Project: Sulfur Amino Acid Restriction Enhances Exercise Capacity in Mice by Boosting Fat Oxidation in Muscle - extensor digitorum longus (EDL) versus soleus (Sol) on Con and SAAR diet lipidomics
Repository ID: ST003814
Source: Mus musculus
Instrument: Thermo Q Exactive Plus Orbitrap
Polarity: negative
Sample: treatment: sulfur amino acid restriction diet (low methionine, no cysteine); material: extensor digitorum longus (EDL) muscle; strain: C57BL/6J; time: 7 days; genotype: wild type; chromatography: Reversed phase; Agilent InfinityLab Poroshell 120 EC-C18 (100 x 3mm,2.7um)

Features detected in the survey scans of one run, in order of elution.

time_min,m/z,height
16.73,864.671,3.8e5
16.73,889.718,3.4e5
16.73,828.691,1.6e5
16.75,729.568,7.3e5
16.75,735.697,3.3e5
16.75,667.553,1.6e5
16.75,718.315,1.1e5
16.75,830.607,9.3e4
16.78,565.520,5.0e5
16.78,760.298,1.6e5
16.78,599.481,1.2e5
16.78,201.802,1.0e5
16.78,720.373,9.9e4
16.78,668.579,9.2e4
16.80,887.724,3.1e5
16.80,800.617,2.2e5
16.80,876.669,1.8e5
16.80,765.197,1.5e5
16.80,738.663,1.4e5
16.80,751.609,1.1e5
16.80,775.754,8.9e4
16.82,595.578,4.3e5
16.82,900.715,3.1e5
16.82,712.647,2.2e5
16.82,731.729,1.4e5
16.82,755.580,1.0e5
16.82,754.586,8.7e4
16.85,847.814,1.0e5
16.87,706.571,2.9e5
16.87,537.489,2.8e5
16.87,611.526,2.0e5
16.87,638.610,1.8e5
16.87,758.944,1.3e5
16.87,563.540,1.2e5
16.89,961.736,1.6e5
16.89,758.647,1.5e5
16.89,826.634,1.2e5
16.89,592.568,1.1e5
16.92,848.677,2.1e5
16.92,928.701,1.8e5
16.92,915.695,8.9e4
16.94,620.599,5.7e5
16.94,765.623,3.2e5
16.94,699.558,1.5e5
16.94,509.494,1.1e5
16.96,631.508,2.2e5
16.96,758.978,9.4e4
16.99,521.530,3.7e5
16.99,891.692,2.6e5
16.99,806.600,2.6e5
16.99,884.720,1.8e5
16.99,902.856,1.6e5
16.99,930.888,1.2e5
16.99,825.633,1.0e5
16.99,749.589,1.0e5
16.99,640.633,9.2e4
17.01,529.462,7.8e5
17.01,549.561,6.8e5
17.01,637.542,2.4e5
17.01,449.436,2.2e5
17.01,941.710,1.7e5
17.01,916.701,1.3e5
17.01,577.556,1.2e5
17.01,940.854,9.7e4
17.01,815.786,9.0e4
17.01,580.568,8.7e4
17.01,860.674,8.4e4
17.03,789.770,2.8e5
17.03,745.744,1.1e5
17.03,735.398,1.1e5
17.03,664.626,9.0e4
17.08,657.524,1.1e5
17.10,917.708,7.3e5
17.10,559.452,2.4e5
17.10,829.801,2.1e5
17.10,752.677,1.9e5
17.10,639.632,1.8e5
17.10,890.684,1.2e5
17.10,702.618,1.2e5
17.10,301.217,1.1e5
17.10,690.643,1.1e5
17.10,744.280,8.8e4
17.10,713.668,8.4e4
17.13,726.664,3.5e5
17.13,550.565,2.6e5
17.13,914.731,1.7e5
17.13,939.850,1.6e5
17.13,731.584,1.6e5
17.13,967.881,1.2e5
17.13,353.343,9.7e4
17.15,711.558,6.9e5
17.15,573.468,4.1e5
17.15,683.638,1.7e5
17.15,893.663,1.3e5
17.15,729.712,1.1e5
17.15,803.785,8.8e4
17.17,653.470,1.7e5
17.17,575.577,1.6e5
17.17,987.750,1.1e5
17.17,527.447,1.1e5
17.20,707.585,3.3e5
17.20,738.662,1.8e5
17.22,967.723,2.4e5
17.22,597.583,1.3e5
17.22,760.281,1.1e5
17.24,670.592,5.8e5
17.24,697.611,5.1e5
17.24,634.613,4.6e5
17.24,990.627,1.9e5
17.24,894.370,1.3e5
17.24,822.757,1.3e5
17.24,890.858,9.9e4
17.24,859.848,8.8e4
17.29,679.637,4.0e5
17.29,720.652,2.6e5
17.29,463.452,9.6e4
17.29,780.392,9.0e4
17.31,919.679,2.6e5
17.31,906.672,1.8e5
17.31,963.749,1.3e5
17.31,731.729,1.3e5
17.31,713.572,1.2e5
17.31,589.593,1.1e5
17.34,721.646,1.6e5
17.34,615.550,1.1e5
17.34,724.487,1.1e5
17.34,933.689,9.8e4
17.34,796.705,9.5e4
17.34,583.567,8.9e4
17.34,993.693,8.7e4
17.36,303.233,9.2e4
17.36,996.789,8.9e4
17.36,575.483,8.4e4
17.38,893.709,2.7e5
17.38,697.564,1.5e5
17.38,809.610,1.0e5
17.38,773.775,9.4e4
17.41,828.650,4.8e5
17.41,989.766,1.4e5
17.41,911.819,1.2e5
17.41,748.404,9.7e4
17.43,746.641,5.1e5
17.43,700.607,4.8e5
17.43,696.653,1.6e5
17.43,927.729,1.2e5
17.43,572.455,8.5e4
17.45,787.658,5.0e5
17.45,459.327,4.9e5
17.45,729.616,2.5e5
17.45,783.698,1.9e5
17.45,770.689,1.1e5
17.45,631.470,8.8e4
17.48,945.695,3.4e5
17.48,666.641,3.0e5
17.48,565.521,2.1e5
17.48,758.968,2.0e5
17.48,972.711,1.5e5
17.50,639.557,1.3e5
17.50,793.657,1.1e5
17.50,748.486,9.3e4
17.52,684.609,8.5e5
17.52,577.593,6.4e5
17.52,648.629,5.3e5
17.52,895.680,3.4e5
17.55,711.626,6.5e5
17.55,692.657,2.6e5
17.55,735.398,1.2e5
17.55,953.746,1.2e5
17.55,808.612,8.8e4
17.57,831.817,2.9e5
17.57,760.293,2.4e5
17.57,742.666,1.4e5
17.57,551.338,1.3e5
17.57,744.277,1.2e5
17.57,808.424,9.1e4
17.57,734.670,9.1e4
17.59,757.611,4.9e5
17.59,758.957,2.3e5
17.59,757.647,1.6e5
17.59,659.538,1.5e5
17.59,742.989,1.2e5
17.59,519.348,1.1e5
17.59,894.814,1.0e5
17.62,772.665,4.9e5
17.62,871.849,1.4e5
17.62,903.729,1.2e5
17.62,537.525,8.4e4
17.64,822.641,2.7e5
17.64,696.634,1.6e5
17.64,564.581,1.2e5
17.64,605.589,8.9e4
17.66,921.695,8.0e5
17.66,832.480,7.8e5
17.66,477.468,3.1e5
17.66,759.958,1.2e5
17.66,298.943,1.1e5
17.66,709.602,1.0e5
17.69,780.709,1.3e5
17.69,713.586,9.1e4
17.71,754.694,3.4e5
17.71,788.661,2.8e5
17.71,563.577,2.6e5
17.71,711.672,2.5e5
17.71,895.724,9.9e4
17.71,906.705,8.7e4
17.76,929.744,2.1e5
17.76,617.625,1.4e5
17.76,680.661,1.0e5
17.76,752.678,1.0e5
17.76,957.737,8.4e4
17.78,801.807,5.9e5
17.78,591.609,4.7e5
17.78,974.727,4.6e5
17.78,725.670,3.7e5
17.78,726.562,2.4e5
17.78,773.671,1.4e5
17.78,905.701,1.1e5
17.78,837.786,9.0e4
17.80,864.804,1.3e5
17.80,761.286,9.8e4
17.80,290.969,9.6e4
17.83,722.669,8.2e5
17.83,922.401,1.7e5
17.83,932.721,1.2e5
17.85,798.395,5.1e5
17.85,906.748,1.0e5
17.85,787.790,9.9e4
17.87,897.696,2.5e5
17.87,639.631,1.9e5
17.87,959.754,1.9e5
17.87,958.742,1.1e5
17.87,744.290,1.0e5
17.87,761.310,9.5e4
17.87,804.293,9.4e4
17.90,955.762,2.4e5
17.90,657.597,1.5e5
17.90,773.775,9.0e4
17.92,905.745,1.6e5
17.92,708.673,1.4e5
17.92,684.599,1.4e5
17.94,760.306,1.9e5
17.94,798.720,1.6e5
17.97,811.732,9.8e4
17.97,491.484,9.0e4
17.99,923.711,8.4e5
17.99,768.711,2.0e5
18.01,694.673,2.4e5
18.01,742.996,9.8e4
18.01,907.716,9.0e4
18.04,873.864,2.0e5
18.04,834.330,9.6e4
18.06,736.682,4.2e5
18.06,931.760,2.5e5
18.06,789.664,8.4e4
18.08,619.641,6.0e5
18.08,976.742,4.5e5
18.08,913.896,1.3e5
18.08,908.721,9.2e4
18.11,924.759,1.4e5
18.11,751.693,1.3e5
18.11,723.725,1.2e5
18.11,836.456,1.0e5
18.13,957.776,2.4e5
18.13,476.338,1.2e5
18.13,915.706,1.1e5
18.13,711.615,1.1e5
18.13,633.619,1.0e5
18.15,934.736,1.3e5
18.15,933.733,1.1e5
18.18,605.624,2.1e5
18.18,907.760,1.6e5
18.20,860.512,4.8e5
18.20,981.859,2.9e5
18.22,782.724,3.0e5
18.22,285.171,8.6e4
18.24,843.854,3.6e5
18.24,738.699,3.5e5
18.24,997.764,3.3e5
18.24,950.773,2.5e5
18.24,966.764,2.2e5
18.24,906.852,2.0e5
18.24,926.730,1.4e5
18.24,909.732,1.3e5
18.24,959.791,1.1e5
18.24,725.492,1.1e5
18.24,724.487,1.0e5
18.27,765.610,4.7e5
18.27,778.593,3.7e5
18.27,697.534,3.7e5
18.27,505.499,1.8e5
18.27,790.632,1.8e5
18.27,933.775,1.7e5
18.27,795.591,1.6e5
18.27,825.629,1.2e5
18.27,474.286,1.1e5
18.27,734.571,1.0e5
18.27,717.573,1.0e5
18.27,267.144,9.3e4
18.27,736.216,9.0e4
18.27,936.750,8.9e4
18.27,763.270,8.8e4
18.27,375.166,8.7e4
18.27,935.743,8.7e4
18.27,404.105,8.7e4
18.27,655.617,8.6e4
18.27,749.061,8.5e4
18.27,231.124,8.4e4
18.29,952.746,1.9e5
18.29,981.773,1.4e5
18.29,749.616,1.0e5
18.29,996.790,1.0e5
18.29,780.709,1.0e5
18.29,879.831,1.0e5
18.29,979.767,9.9e4
18.29,857.594,9.2e4
18.29,455.203,8.5e4
18.29,210.987,8.4e4
18.31,625.449,1.7e5
18.31,298.943,1.3e5
18.31,686.570,1.2e5
18.31,682.638,1.1e5
18.31,301.166,1.1e5
18.31,829.838,9.3e4
18.31,805.611,8.4e4
18.34,826.426,5.3e5
18.34,950.434,1.5e5
18.34,754.581,9.9e4
18.34,271.192,8.8e4
18.34,427.306,8.5e4
18.41,976.789,2.3e5
18.41,915.912,1.8e5
18.43,748.388,8.4e4
18.45,796.739,1.7e5
18.45,667.662,1.4e5
18.48,681.678,1.7e5
18.48,752.717,1.3e5
18.50,989.922,1.8e5
18.50,590.286,1.5e5
18.52,919.692,1.2e5
18.52,764.714,1.1e5
18.55,943.738,2.5e5
18.55,744.284,9.8e4
18.59,742.666,1.4e5
18.59,935.790,9.5e4
18.62,793.614,5.9e5
18.62,661.687,4.4e5
18.62,836.773,8.4e4
18.64,633.656,3.7e5
18.64,639.465,3.0e5
18.64,683.596,2.2e5
18.64,948.898,8.7e4
18.64,940.854,8.6e4
18.66,885.901,3.4e5
18.66,810.757,2.3e5
18.66,793.541,1.1e5
18.66,313.130,9.0e4
18.69,766.730,3.1e5
18.69,888.542,3.0e5
18.69,760.281,1.6e5
18.71,684.601,1.4e5
18.71,283.417,9.0e4
18.73,647.672,2.4e5
18.73,662.690,2.3e5
18.73,742.982,1.0e5
18.73,737.705,1.0e5
18.76,507.515,8.2e5
18.76,725.563,4.2e5
18.76,760.296,1.8e5
18.76,533.530,9.8e4
18.80,881.473,7.4e5
18.80,854.457,3.9e5
18.80,957.959,1.1e5
18.80,744.281,9.8e4
18.80,796.593,9.7e4
18.80,991.812,9.3e4
18.83,978.464,1.4e5
18.83,862.593,8.8e4
18.85,739.520,1.8e5
18.87,862.787,3.7e5
18.87,824.772,1.2e5
18.90,653.480,3.1e5
18.90,723.724,2.3e5
18.90,819.650,1.5e5
18.90,769.351,9.6e4
18.90,663.914,9.6e4
18.90,791.636,9.1e4
18.90,283.155,8.9e4
18.90,313.175,8.4e4
18.92,709.709,1.8e5
18.92,780.747,1.3e5
18.92,865.580,9.9e4
18.92,833.642,9.8e4
18.94,665.355,1.1e5
18.94,502.209,9.6e4
18.94,349.242,9.1e4
18.97,777.618,1.3e5
18.97,250.054,1.0e5
18.97,792.746,1.0e5
18.97,729.678,9.7e4
18.97,298.943,8.8e4
